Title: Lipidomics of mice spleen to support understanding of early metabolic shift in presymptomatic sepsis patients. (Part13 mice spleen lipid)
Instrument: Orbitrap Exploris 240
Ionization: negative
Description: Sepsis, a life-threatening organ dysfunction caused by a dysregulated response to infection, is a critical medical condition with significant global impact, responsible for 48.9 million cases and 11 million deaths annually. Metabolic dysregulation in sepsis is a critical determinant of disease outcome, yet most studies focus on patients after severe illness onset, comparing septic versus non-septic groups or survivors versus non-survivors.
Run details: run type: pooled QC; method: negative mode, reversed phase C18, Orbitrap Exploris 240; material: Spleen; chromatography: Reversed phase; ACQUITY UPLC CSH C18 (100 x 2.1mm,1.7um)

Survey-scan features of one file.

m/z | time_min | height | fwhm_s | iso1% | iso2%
965.488 | 10.52 | 5.7e5 | 10 | 65 | -
1174.150 | 10.52 | 5.1e5 | 16 | 77 | -
762.565 | 10.52 | 5.0e5 | 9 | - | -
256.817 | 10.52 | 4.2e5 | 11 | - | -
836.532 | 10.52 | 3.7e5 | 12 | - | -
298.047 | 10.53 | 1.7e6 | 10 | - | -
203.087 | 10.53 | 1.6e6 | 12 | - | -
1026.109 | 10.53 | 1.6e6 | 8 | 94 | 58
1027.143 | 10.53 | 1.6e6 | 8 | - | -
1026.144 | 10.53 | 1.5e6 | 7 | - | -
1050.252 | 10.53 | 1.0e6 | 10 | - | -
729.177 | 10.53 | 8.8e5 | 11 | 48 | 40
242.056 | 10.53 | 8.7e5 | 7 | - | -
951.142 | 10.53 | 8.0e5 | 12 | 82 | -
1059.231 | 10.53 | 6.9e5 | 9 | 95 | 108
1139.241 | 10.53 | 6.8e5 | 13 | - | -
1079.171 | 10.53 | 5.6e5 | 13 | - | -
317.072 | 10.53 | 5.2e5 | 8 | - | -
256.318 | 10.53 | 4.8e5 | 11 | - | -
256.568 | 10.53 | 4.7e5 | 10 | - | -
1087.249 | 10.53 | 4.6e5 | 9 | 78 | -
1069.144 | 10.53 | 4.0e5 | 15 | - | -
1141.234 | 10.53 | 3.7e5 | 8 | - | -
315.058 | 10.53 | 3.3e5 | 9 | - | -
257.066 | 10.53 | 2.9e5 | 11 | - | -
1040.229 | 10.53 | 2.8e5 | 9 | - | -
1007.246 | 10.53 | 2.8e5 | 5 | - | -
299.043 | 10.54 | 1.3e6 | 8 | - | -
803.196 | 10.54 | 9.9e5 | 9 | 61 | 65
902.513 | 10.54 | 7.6e5 | 10 | 48 | -
1146.198 | 10.54 | 3.8e5 | 16 | - | -
744.096 | 10.54 | 3.8e5 | 6 | - | -
1030.141 | 10.54 | 3.4e5 | 8 | - | -
896.496 | 10.55 | 1.9e6 | 10 | - | -
835.530 | 10.55 | 1.4e6 | 11 | - | -
1165.123 | 10.55 | 7.0e5 | 20 | 115 | 90
1056.246 | 10.55 | 6.6e5 | 12 | 42 | -
1045.173 | 10.55 | 5.1e5 | 10 | 80 | 56
880.520 | 10.55 | 4.2e5 | 10 | - | -
831.595 | 10.55 | 3.2e5 | 7 | - | -
